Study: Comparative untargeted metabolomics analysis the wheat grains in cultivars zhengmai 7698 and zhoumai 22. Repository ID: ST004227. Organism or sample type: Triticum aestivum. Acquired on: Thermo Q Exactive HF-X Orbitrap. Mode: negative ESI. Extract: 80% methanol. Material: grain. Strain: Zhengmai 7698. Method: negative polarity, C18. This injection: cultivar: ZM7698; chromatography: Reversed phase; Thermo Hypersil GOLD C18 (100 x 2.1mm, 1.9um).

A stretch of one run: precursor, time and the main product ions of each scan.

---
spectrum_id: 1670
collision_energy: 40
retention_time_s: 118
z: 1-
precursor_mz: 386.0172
mz_values: [182.096, 300.988, 328.060, 350.044]
intensity_values: [21, 63, 100, 48]

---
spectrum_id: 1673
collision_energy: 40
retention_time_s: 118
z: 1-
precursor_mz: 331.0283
mz_values: [87.008, 90.976, 111.009, 151.022, 153.020, 174.923, 191.020, 300.968]
intensity_values: [34, 19, 76, 18, 22, 17, 100, 21]

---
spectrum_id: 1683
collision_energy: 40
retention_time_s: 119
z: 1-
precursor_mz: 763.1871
mz_values: [96.960, 123.084, 214.227, 214.254, 300.989, 352.067]
intensity_values: [20, 10, 100, 32, 37, 8]

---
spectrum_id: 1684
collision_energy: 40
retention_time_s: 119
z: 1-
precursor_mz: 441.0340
mz_values: [103.920, 172.956, 214.161, 214.193, 214.234, 249.015, 256.198, 300.994, 427.025]
intensity_values: [29, 48, 21, 45, 100, 18, 22, 57, 78]

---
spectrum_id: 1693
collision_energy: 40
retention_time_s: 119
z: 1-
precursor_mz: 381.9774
mz_values: [134.048, 138.961, 159.916, 214.111, 214.137, 230.954, 262.943, 265.313, 300.969, 301.009, 322.320, 381.978]
intensity_values: [7, 6, 7, 79, 24, 100, 33, 6, 14, 18, 8, 30]

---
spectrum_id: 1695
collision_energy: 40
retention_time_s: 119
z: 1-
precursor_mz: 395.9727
mz_values: [57.022, 128.035, 150.017, 167.045, 180.020, 181.060, 181.990, 207.040, 230.954, 238.083, 262.946, 300.990, 304.055, 328.059, 330.036, 350.040, 360.001]
intensity_values: [9, 22, 24, 15, 9, 16, 14, 10, 44, 10, 10, 19, 19, 62, 16, 100, 38]

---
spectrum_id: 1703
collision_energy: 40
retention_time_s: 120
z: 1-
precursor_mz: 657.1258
mz_values: [151.011, 248.296, 300.975, 301.009, 306.079, 308.766, 308.812, 313.716, 358.725]
intensity_values: [59, 55, 85, 100, 77, 64, 49, 46, 52]

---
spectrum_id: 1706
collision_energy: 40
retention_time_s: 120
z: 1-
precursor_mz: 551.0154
mz_values: [87.097, 252.761, 300.998, 358.992, 458.551, 505.174]
intensity_values: [54, 44, 100, 85, 53, 87]

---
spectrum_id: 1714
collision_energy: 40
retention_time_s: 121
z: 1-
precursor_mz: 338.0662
mz_values: [71.922, 128.035, 145.062, 161.004, 214.171, 214.197, 300.967, 301.008, 338.070]
intensity_values: [8, 16, 17, 8, 100, 27, 16, 24, 16]

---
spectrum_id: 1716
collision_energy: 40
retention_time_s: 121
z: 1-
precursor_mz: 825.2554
mz_values: [88.090, 92.003, 298.059, 300.982, 396.328, 629.813, 709.882]
intensity_values: [14, 15, 15, 100, 15, 19, 24]

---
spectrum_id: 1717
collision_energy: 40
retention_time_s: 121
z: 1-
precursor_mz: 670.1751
mz_values: [67.887, 68.098, 178.856, 275.146, 280.240, 300.981, 301.040]
intensity_values: [60, 55, 56, 55, 57, 100, 85]

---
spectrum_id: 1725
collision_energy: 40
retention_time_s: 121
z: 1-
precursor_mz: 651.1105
mz_values: [216.816, 300.971, 301.014, 575.346]
intensity_values: [34, 100, 98, 33]

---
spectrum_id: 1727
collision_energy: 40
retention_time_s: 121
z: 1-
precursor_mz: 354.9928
mz_values: [66.988, 99.926, 111.008, 128.035, 250.924, 300.970, 301.011, 304.321, 354.994]
intensity_values: [9, 33, 23, 22, 19, 20, 33, 12, 100]

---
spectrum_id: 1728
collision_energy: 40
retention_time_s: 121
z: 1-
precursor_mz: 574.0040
mz_values: [213.256, 230.955, 234.170, 300.997, 360.002, 381.988]
intensity_values: [50, 100, 47, 88, 51, 73]

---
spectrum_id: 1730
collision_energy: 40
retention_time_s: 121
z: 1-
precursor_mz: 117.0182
mz_values: [62.359]
intensity_values: [100]

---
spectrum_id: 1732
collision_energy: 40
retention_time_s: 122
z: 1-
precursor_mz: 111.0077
mz_values: [62.406, 71.283, 111.009]
intensity_values: [100, 56, 98]

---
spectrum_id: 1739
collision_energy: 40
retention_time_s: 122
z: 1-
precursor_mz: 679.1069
mz_values: [149.099, 300.988, 328.064, 346.833, 367.915]
intensity_values: [44, 100, 89, 47, 42]

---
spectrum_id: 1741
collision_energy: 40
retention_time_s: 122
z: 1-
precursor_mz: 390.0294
mz_values: [60.902, 123.952, 132.059, 183.993, 192.995, 199.972, 208.989, 215.862, 216.998, 225.022, 238.963, 241.017, 280.027, 298.036, 300.990, 310.035, 344.024, 390.033]
intensity_values: [4, 5, 5, 22, 6, 10, 9, 44, 6, 5, 8, 11, 5, 28, 12, 30, 100, 9]

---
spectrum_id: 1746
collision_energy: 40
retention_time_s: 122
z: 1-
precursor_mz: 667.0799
mz_values: [116.879, 211.271, 216.262, 300.996, 412.752]
intensity_values: [32, 26, 77, 100, 33]

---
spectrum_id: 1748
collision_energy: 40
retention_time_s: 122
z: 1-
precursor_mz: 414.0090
mz_values: [106.040, 197.002, 214.085, 214.111, 238.964, 254.295, 300.969, 301.010, 332.970, 349.998]
intensity_values: [14, 11, 100, 57, 21, 11, 24, 30, 14, 34]

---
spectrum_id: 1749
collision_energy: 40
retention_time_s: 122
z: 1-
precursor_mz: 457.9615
mz_values: [96.960, 112.078, 115.003, 230.956, 233.193, 255.105, 300.980, 360.003, 390.670, 412.015]
intensity_values: [31, 15, 16, 26, 15, 15, 100, 47, 15, 34]

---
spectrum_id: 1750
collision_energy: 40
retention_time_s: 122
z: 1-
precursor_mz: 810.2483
mz_values: [142.045, 239.744, 288.219, 290.713, 300.934, 301.003]
intensity_values: [26, 27, 26, 25, 29, 100]

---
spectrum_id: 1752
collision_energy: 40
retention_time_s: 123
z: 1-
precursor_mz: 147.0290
mz_values: [62.391, 80.587, 81.552, 97.758]
intensity_values: [100, 77, 85, 85]

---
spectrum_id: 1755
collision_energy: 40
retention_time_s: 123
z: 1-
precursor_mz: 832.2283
mz_values: [74.921, 78.078, 94.094, 95.106, 159.132, 300.982, 378.278, 612.033]
intensity_values: [33, 33, 29, 31, 31, 100, 32, 35]

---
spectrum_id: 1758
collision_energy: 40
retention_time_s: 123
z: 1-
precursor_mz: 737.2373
mz_values: [214.821, 214.848, 223.032, 257.035, 300.999, 344.097, 434.797, 458.421]
intensity_values: [100, 91, 15, 15, 52, 17, 16, 16]

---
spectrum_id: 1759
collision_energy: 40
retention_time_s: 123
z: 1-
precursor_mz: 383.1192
mz_values: [84.880, 147.037, 189.836, 191.021, 196.969, 231.958, 300.976, 363.132, 383.122]
intensity_values: [46, 45, 40, 50, 44, 57, 100, 48, 60]

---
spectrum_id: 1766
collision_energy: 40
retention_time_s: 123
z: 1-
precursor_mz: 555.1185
mz_values: [87.008, 213.005, 218.045, 218.070, 300.988]
intensity_values: [48, 48, 32, 100, 35]

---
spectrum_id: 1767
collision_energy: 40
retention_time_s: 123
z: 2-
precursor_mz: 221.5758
mz_values: [59.013, 59.459, 62.463, 62.466, 85.029, 92.995, 97.029, 101.024, 113.002, 174.920, 190.923, 192.931, 203.059, 251.468, 279.642, 301.005, 313.186, 357.589]
intensity_values: [66, 22, 36, 29, 27, 81, 25, 35, 70, 49, 24, 69, 27, 25, 23, 100, 28, 23]

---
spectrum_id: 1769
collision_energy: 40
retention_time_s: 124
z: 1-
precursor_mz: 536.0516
mz_values: [111.009, 191.021, 197.847, 300.983, 310.041, 344.027]
intensity_values: [25, 19, 17, 100, 24, 28]

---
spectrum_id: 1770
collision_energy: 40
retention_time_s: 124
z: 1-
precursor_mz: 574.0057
mz_values: [97.133, 230.956, 300.997, 314.289, 359.997, 381.979]
intensity_values: [41, 100, 66, 39, 37, 54]

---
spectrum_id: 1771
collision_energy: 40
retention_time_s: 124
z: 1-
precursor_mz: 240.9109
mz_values: [58.999, 113.024, 150.915, 152.897, 168.927, 173.046, 177.019, 194.907, 212.917, 216.035, 216.062]
intensity_values: [14, 18, 100, 18, 23, 19, 16, 24, 34, 71, 67]

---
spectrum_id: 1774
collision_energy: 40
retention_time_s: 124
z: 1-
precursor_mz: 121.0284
mz_values: [50.944, 54.933, 55.918, 57.912, 62.064, 64.057, 68.002, 68.043, 70.893, 73.032, 75.108, 78.990, 86.936, 89.940, 92.873, 108.865, 108.924, 113.982, 119.011, 121.028]
intensity_values: [4, 5, 4, 4, 4, 5, 4, 5, 5, 5, 5, 4, 5, 4, 4, 4, 4, 5, 4, 100]

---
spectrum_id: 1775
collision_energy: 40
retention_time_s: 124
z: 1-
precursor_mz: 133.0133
mz_values: [83.465, 87.167, 88.577]
intensity_values: [100, 87, 92]

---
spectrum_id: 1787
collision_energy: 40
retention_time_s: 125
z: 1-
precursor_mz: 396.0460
mz_values: [127.124, 128.035, 167.045, 181.061, 215.259, 230.956, 238.083, 301.002, 304.055, 313.812, 328.058, 350.041, 360.002]
intensity_values: [9, 17, 12, 15, 100, 27, 10, 18, 15, 10, 48, 67, 32]

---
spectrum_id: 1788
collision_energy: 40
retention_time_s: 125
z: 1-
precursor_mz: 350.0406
mz_values: [128.036, 128.086, 144.046, 150.018, 160.008, 167.045, 181.989, 216.776, 300.987, 304.053, 350.042]
intensity_values: [25, 8, 15, 14, 29, 20, 47, 58, 24, 41, 100]

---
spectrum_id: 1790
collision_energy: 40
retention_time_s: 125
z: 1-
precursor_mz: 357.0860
mz_values: [89.024, 112.986, 119.035, 216.906, 300.996, 357.088]
intensity_values: [11, 26, 13, 100, 21, 57]

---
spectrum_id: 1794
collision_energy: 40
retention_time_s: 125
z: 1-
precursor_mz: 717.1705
mz_values: [124.045, 158.936, 300.981, 474.029, 679.240]
intensity_values: [35, 30, 100, 33, 33]

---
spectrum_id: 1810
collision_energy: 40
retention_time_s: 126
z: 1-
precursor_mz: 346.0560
mz_values: [78.958, 84.917, 96.968, 134.046, 159.141, 216.134, 216.159, 300.993, 346.057]
intensity_values: [100, 4, 30, 21, 5, 37, 11, 15, 66]

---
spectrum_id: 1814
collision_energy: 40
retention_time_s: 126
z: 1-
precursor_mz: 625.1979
mz_values: [60.071, 218.047, 218.072, 297.299, 301.008]
intensity_values: [21, 48, 100, 19, 34]

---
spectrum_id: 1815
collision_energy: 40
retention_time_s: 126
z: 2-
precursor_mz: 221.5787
mz_values: [59.013, 62.451, 62.488, 84.092, 84.256, 87.008, 92.989, 92.995, 101.024, 113.002, 113.024, 130.636, 174.919, 176.999, 192.931, 203.059, 213.502, 213.528, 250.603, 278.290, 300.977, 328.800, 433.047]
intensity_values: [8, 13, 8, 7, 8, 12, 6, 25, 12, 18, 8, 9, 11, 9, 27, 10, 45, 100, 9, 7, 33, 7, 8]

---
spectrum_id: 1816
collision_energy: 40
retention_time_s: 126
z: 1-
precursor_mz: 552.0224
mz_values: [300.971, 301.007, 340.195, 406.260, 475.855]
intensity_values: [52, 100, 51, 61, 53]

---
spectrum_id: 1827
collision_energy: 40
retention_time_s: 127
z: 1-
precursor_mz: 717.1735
mz_values: [276.262, 300.953, 300.975, 576.752, 600.703]
intensity_values: [83, 87, 96, 100, 87]

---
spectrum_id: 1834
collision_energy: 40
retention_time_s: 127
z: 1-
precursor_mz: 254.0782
mz_values: [64.917, 74.024, 128.035, 166.099, 179.047, 210.090, 217.853, 254.080]
intensity_values: [52, 100, 68, 76, 91, 100, 81, 87]

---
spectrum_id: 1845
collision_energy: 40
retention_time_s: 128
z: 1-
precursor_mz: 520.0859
mz_values: [51.042, 73.107, 81.050, 111.009, 140.157, 173.048, 191.022, 278.727, 290.335, 300.969, 301.011, 328.060]
intensity_values: [24, 24, 23, 57, 29, 26, 78, 29, 27, 72, 100, 35]

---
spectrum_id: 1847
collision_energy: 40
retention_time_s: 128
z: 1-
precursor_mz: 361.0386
mz_values: [87.008, 89.896, 111.009, 122.911, 191.021, 231.956, 295.797, 300.964, 301.000]
intensity_values: [45, 20, 70, 21, 100, 26, 24, 31, 48]

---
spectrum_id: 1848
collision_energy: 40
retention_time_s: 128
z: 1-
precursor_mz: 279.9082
mz_values: [54.488, 59.357, 62.530, 103.920, 111.579, 122.894, 226.725, 257.080]
intensity_values: [19, 25, 74, 38, 24, 100, 23, 23]

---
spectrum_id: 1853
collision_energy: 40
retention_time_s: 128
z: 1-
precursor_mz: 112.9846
mz_values: [50.948, 57.256, 58.800, 62.382, 65.259, 67.609, 67.910]
intensity_values: [84, 78, 72, 100, 82, 75, 74]

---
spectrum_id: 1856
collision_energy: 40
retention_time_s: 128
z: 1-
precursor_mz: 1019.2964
mz_values: [162.203, 165.087, 183.012, 196.796, 265.172, 300.979]
intensity_values: [22, 22, 21, 21, 20, 100]

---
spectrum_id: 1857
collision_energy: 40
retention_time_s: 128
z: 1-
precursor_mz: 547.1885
mz_values: [151.062, 215.219, 234.106, 300.999, 351.665, 366.880, 547.194]
intensity_values: [14, 100, 10, 29, 10, 10, 22]

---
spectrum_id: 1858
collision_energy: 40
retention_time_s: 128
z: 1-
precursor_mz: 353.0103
mz_values: [79.100, 87.008, 111.008, 117.020, 191.021, 249.001, 300.964, 301.000, 353.015]
intensity_values: [26, 63, 40, 37, 44, 46, 49, 100, 49]

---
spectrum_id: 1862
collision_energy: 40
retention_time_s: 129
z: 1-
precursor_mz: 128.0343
mz_values: [53.992, 62.441, 67.001, 76.200, 76.514]
intensity_values: [52, 100, 43, 52, 47]
